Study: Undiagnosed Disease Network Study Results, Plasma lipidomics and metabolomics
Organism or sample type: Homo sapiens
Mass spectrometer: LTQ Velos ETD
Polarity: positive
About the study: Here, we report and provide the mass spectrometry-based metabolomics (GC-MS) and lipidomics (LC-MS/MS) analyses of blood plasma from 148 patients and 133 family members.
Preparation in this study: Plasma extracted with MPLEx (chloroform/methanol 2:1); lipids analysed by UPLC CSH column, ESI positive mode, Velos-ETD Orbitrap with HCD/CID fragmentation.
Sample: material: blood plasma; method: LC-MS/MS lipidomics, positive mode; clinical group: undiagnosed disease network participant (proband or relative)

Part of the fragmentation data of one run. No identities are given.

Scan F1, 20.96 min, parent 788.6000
184.038 999
185.014 175
185.992 46

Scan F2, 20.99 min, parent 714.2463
206.995 64
237.016 999
311.012 140
354.996 66
371.004 104
378.180 38
385.035 58
445.093 52
459.033 45
607.057 54

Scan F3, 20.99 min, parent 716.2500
237.079 999
238.079 279
239.075 343
311.097 47
313.094 33

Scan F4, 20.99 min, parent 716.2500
206.991 57
237.038 999
238.047 366
239.034 366
311.069 103
312.071 49
313.111 64
355.025 50
357.086 54
371.080 69
372.131 54
373.109 70
379.209 31
387.139 39
447.021 47
461.099 49
534.931 42
575.540 35
609.150 65

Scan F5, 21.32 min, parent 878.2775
237.038 265
311.064 37
607.086 68
828.267 121
829.140 999

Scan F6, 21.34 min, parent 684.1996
147.065 119
149.044 194
207.032 126
221.084 419
223.063 55
225.042 177
239.094 87
266.998 108
281.050 188
285.009 106
299.061 75
341.017 999
355.069 578
359.027 424
400.984 149
429.088 354
475.002 64

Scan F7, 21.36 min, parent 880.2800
163.060 46
237.079 999
238.079 260
239.075 208
311.097 54

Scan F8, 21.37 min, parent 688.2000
147.065 166
149.044 301
151.041 128
207.031 119
221.084 393
222.084 176
223.080 300
225.043 172
227.039 137
283.048 199
341.017 403
342.018 379
343.014 999
344.015 464
345.012 430
355.069 186
356.070 204
357.067 612
358.067 253
359.061 234
360.028 164
361.025 474
362.026 183
363.024 199
402.982 131
431.085 336
432.085 182
433.084 264

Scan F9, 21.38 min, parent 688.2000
340.977 55
341.959 58
342.951 174
343.938 75
344.915 74
355.008 71
356.004 64
357.013 188
358.019 85
359.006 117
428.998 154
430.044 253
431.026 999
432.010 566
432.993 861
447.163 32
449.054 38

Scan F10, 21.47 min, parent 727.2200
364.160 125
387.387 32
390.326 45
585.574 31
668.698 57
683.404 999
684.649 99
710.568 87

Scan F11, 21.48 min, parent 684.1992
147.065 134
149.044 187
207.032 126
221.084 415
223.063 51
225.042 174
239.094 79
266.998 104
281.050 183
285.009 108
299.061 73
341.017 999
355.069 559
359.027 412
400.983 141
415.035 34
429.087 332
475.002 61

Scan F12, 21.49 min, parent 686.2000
147.065 228
149.044 350
207.031 185
221.083 650
222.085 162
223.079 208
225.042 247
226.042 91
239.094 117
266.998 112
281.050 236
283.047 138
285.009 139
341.016 929
342.017 555
343.014 999
355.069 502
356.069 290
357.067 652
359.027 403
360.027 265
361.025 458
400.983 91
402.981 169
429.088 184
430.087 121
431.085 399
476.999 100

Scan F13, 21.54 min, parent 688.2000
147.065 160
149.044 288
151.041 151
209.029 108
221.084 290
222.084 143
223.080 304
225.043 147
227.039 129
268.995 131
283.046 103
287.002 101
341.017 315
342.016 334
343.014 999
344.014 383
345.013 380
355.069 141
356.068 180
357.067 503
358.067 142
359.061 185
361.025 374
362.025 149
363.021 152
431.084 150
432.082 125
433.085 126

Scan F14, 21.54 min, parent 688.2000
283.035 44
341.140 60
342.083 52
342.984 201
344.093 77
345.099 60
355.056 85
356.112 53
357.081 190
358.106 97
359.154 90
429.111 149
430.094 259
431.072 891
432.101 639
433.046 999
447.149 40
670.758 37

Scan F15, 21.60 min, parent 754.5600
361.192 151
362.182 261
363.185 152
392.188 694
393.210 999
394.192 586
735.441 63
736.447 269

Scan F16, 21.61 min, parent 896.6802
492.358 36
836.416 81
837.531 212
838.615 999

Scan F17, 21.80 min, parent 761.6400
183.996 999
184.957 288
185.994 108
743.520 145

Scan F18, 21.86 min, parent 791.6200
124.999 39
184.073 999
185.076 317
186.077 204

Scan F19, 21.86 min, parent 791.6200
183.976 999
184.996 290
186.022 148

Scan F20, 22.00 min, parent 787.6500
184.033 999
185.023 267
185.997 66
769.620 125

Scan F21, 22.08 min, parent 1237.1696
830.902 61
832.008 63
832.779 59
923.887 39
1027.035 111
1100.200 83
1101.058 365
1114.326 86
1114.999 414
1129.008 46
1130.092 100
1130.967 608
1131.796 42
1188.997 999
1202.282 121
1203.010 498
1203.738 36
1204.954 151
1220.346 70
1220.986 231

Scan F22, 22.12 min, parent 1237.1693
628.509 43
818.296 37
830.865 171
831.926 93
1011.915 48
1025.252 32
1025.969 35
1099.229 76
1099.935 293
1113.942 379
1129.826 542
1187.851 999
1201.867 449
1203.912 160
1219.881 424

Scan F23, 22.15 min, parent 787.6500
183.997 999
185.000 214
186.120 56
769.667 130

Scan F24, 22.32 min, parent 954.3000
163.060 49
207.068 38
223.063 39
237.079 999
238.079 252
239.075 183
311.097 56

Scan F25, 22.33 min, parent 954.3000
236.999 144
237.987 51
238.961 35
683.052 45
904.059 183
905.088 999

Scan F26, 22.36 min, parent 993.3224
683.085 46
697.071 42
742.911 42
756.938 35
816.962 140
831.019 136
904.839 999

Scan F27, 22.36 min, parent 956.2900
163.060 51
207.069 34
223.063 34
237.079 999
238.079 420
239.075 486
240.077 82
311.098 47
313.095 34

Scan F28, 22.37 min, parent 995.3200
287.016 34
477.123 41
536.099 51
697.973 45
795.566 47
812.612 37
818.890 64
832.918 187
905.172 123
906.098 211
907.008 999
919.873 31
935.590 93
938.685 96
955.664 33
976.582 100

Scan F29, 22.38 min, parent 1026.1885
147.065 342
149.044 555
207.032 60
221.084 518
225.042 96
239.094 109
266.998 55
281.050 248
285.008 41
299.059 72
326.965 60
341.017 183
344.980 50
359.028 63
400.984 289
415.037 47
419.001 36
460.950 387
472.890 31
475.005 84
534.969 331
594.936 525
608.986 154
654.899 255
668.958 160
728.920 999
742.973 255
816.984 71

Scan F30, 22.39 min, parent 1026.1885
904.950 331
992.988 999
1009.000 166

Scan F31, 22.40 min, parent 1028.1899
906.302 58
907.008 245
994.178 138
995.038 999
1011.016 159

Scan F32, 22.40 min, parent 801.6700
184.039 999
185.023 226
186.054 79
782.597 63
783.657 116

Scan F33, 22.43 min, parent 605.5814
299.239 871
300.203 54
345.326 38
346.315 792
569.576 50
570.532 925
588.476 999

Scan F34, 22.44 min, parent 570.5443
121.047 69
123.089 53
125.005 34
135.013 121
137.013 60
149.054 61
151.078 46
158.172 41
207.235 57
225.120 482
254.224 262
271.289 96
272.225 999
283.228 30
299.176 351
328.213 158
496.467 75

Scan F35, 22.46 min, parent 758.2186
147.065 256
149.044 413
167.055 35
184.073 30
207.032 131
221.084 451
225.042 189
239.094 91
266.998 72
281.050 999
285.009 73
295.102 32
299.061 420
326.965 129
341.017 718
344.975 88
355.069 392
359.028 309
400.983 46
415.036 481
429.088 151
475.002 66
503.107 40

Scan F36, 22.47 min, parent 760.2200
147.065 425
149.044 658
184.073 194
207.032 166
221.084 552
222.084 128
223.079 147
225.042 225
239.094 115
281.050 999
282.051 398
283.047 475
299.061 452
300.062 168
301.058 201
341.017 598
342.017 306
343.015 484
355.069 330
356.070 195
357.067 270
359.027 253
360.028 132
361.025 206
415.035 284
416.036 216
417.033 442
431.086 121

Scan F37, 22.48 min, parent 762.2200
147.065 495
149.044 793
149.062 185
151.041 296
184.073 736
207.031 210
221.084 519
222.085 265
223.080 327
225.042 262
281.050 814
282.051 585
283.048 999
284.048 291
299.061 335
300.062 272
301.058 441
341.017 348
342.017 337
343.014 810
344.015 294
345.012 230
357.066 363
361.025 383
417.033 420
418.033 260
419.032 266
638.583 324

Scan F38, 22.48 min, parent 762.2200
184.060 121
281.040 572
282.062 466
283.049 999
284.045 268
285.028 208
298.929 76
299.975 74
301.022 127
340.999 71
342.003 83
343.004 172
343.995 95
344.982 92
357.044 181
359.078 78
417.021 106
429.053 130
430.068 186
431.073 515
432.074 277
433.043 346
503.194 104
504.139 203
505.061 766
506.078 527
507.060 806
638.653 337

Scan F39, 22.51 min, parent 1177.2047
791.947 69
792.720 36
812.363 31
878.968 70
907.033 37
952.853 137
966.979 218
1039.237 45
1040.074 133
1040.966 542
1054.992 193
1056.904 34
1071.073 110
1128.316 133
1129.015 574
1129.661 85
1143.010 999
1145.017 175
1160.963 173

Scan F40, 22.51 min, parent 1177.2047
817.901 55
877.949 65
950.820 83
951.986 201
965.837 228
1038.917 145
1039.960 849
1052.814 30
1054.008 191
1070.068 75
1127.929 792
1141.228 234
1142.020 999
1142.643 32
1144.066 158
1159.165 30
1160.092 158

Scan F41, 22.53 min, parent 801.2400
183.995 999
185.048 149
185.829 35
782.728 156
783.660 79

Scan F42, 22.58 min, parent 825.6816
184.014 999
765.501 53
766.502 143
807.623 173

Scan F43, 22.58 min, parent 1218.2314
346.932 56
402.019 57
616.576 41
617.664 226
641.734 36
787.922 33
790.215 80
795.583 85
805.673 142
813.193 47
819.013 999
819.771 997
870.406 102
910.841 396
911.548 37
924.288 55
961.890 131
962.497 155
1041.900 56
1115.019 70
1131.092 74
1201.555 42

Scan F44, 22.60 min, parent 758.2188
147.065 277
149.044 425
184.073 75
207.032 121
221.084 443
223.064 35
225.042 189
239.094 89
266.998 86
281.050 999
285.009 78
299.061 446
326.965 127
341.017 724
344.975 98
355.069 418
359.027 302
400.984 43
415.036 503
429.088 175
475.002 64
503.107 37

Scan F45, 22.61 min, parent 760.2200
147.065 360
149.044 595
184.073 772
207.032 144
221.084 475
222.085 125
223.080 107
225.042 222
281.050 999
282.051 405
283.048 426
299.061 451
300.061 181
301.059 183
341.017 519
342.018 282
343.015 420
355.069 339
356.070 145
357.065 217
359.028 237
360.026 102
361.026 172
415.035 320
416.035 209
417.033 437
429.086 118
431.086 104

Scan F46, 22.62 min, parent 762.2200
146.981 148
147.065 77
149.045 137
151.041 56
184.073 420
185.076 41
221.084 93
222.084 45
223.081 79
225.042 41
281.050 134
282.051 87
283.048 157
284.048 49
299.061 62
300.062 41
301.057 72
341.016 47
342.017 46
343.015 138
344.015 45
345.011 40
357.068 63
361.027 55
417.033 77
418.035 37
419.034 37
638.584 999

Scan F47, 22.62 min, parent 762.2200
184.040 61
280.974 91
281.987 73
282.988 136
283.975 45
342.929 31
431.008 61
432.044 38
433.091 49
505.028 103
506.027 92
507.007 100
638.515 999

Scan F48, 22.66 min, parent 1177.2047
743.098 48
745.102 39
833.078 62
951.873 34
952.903 212
956.103 55
967.565 48
1015.095 38
1039.386 113
1040.288 128
1041.099 484
1042.823 41
1055.137 396
1057.053 47
1068.227 60
1071.150 73
1089.848 61
1129.036 763
1132.896 38
1143.135 999
1145.025 204
1160.095 70
1161.146 875

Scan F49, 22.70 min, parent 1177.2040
238.253 34
265.104 42
433.322 54
461.012 40
609.941 39
832.142 129
837.912 65
874.654 76
876.990 59
878.131 59
905.980 73
951.974 93
966.062 162
1038.891 66
1040.214 343
1054.072 299
1056.045 40
1069.398 165
1070.114 278
1078.689 32
1116.749 63
1128.019 999
1142.099 866
1143.263 200
1144.042 150
1146.058 64
1159.243 156
1160.007 828

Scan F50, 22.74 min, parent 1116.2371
149.045 52
250.252 106
262.252 999
263.255 114
264.267 158
280.262 101
281.048 39
612.607 47
614.624 58
630.617 88
954.871 30

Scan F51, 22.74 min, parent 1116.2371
262.180 322
263.311 78
264.252 47
280.982 48
600.622 48
612.537 614
613.589 167
614.682 58
630.678 999
631.642 240
792.633 127
793.745 59
832.123 55
892.064 47
905.257 114
905.994 115
954.795 313
955.792 144
979.952 122
993.165 179
994.098 746
1010.030 419
1067.356 87
1068.137 389
1082.054 165
1083.962 91
1098.898 96
1100.142 252
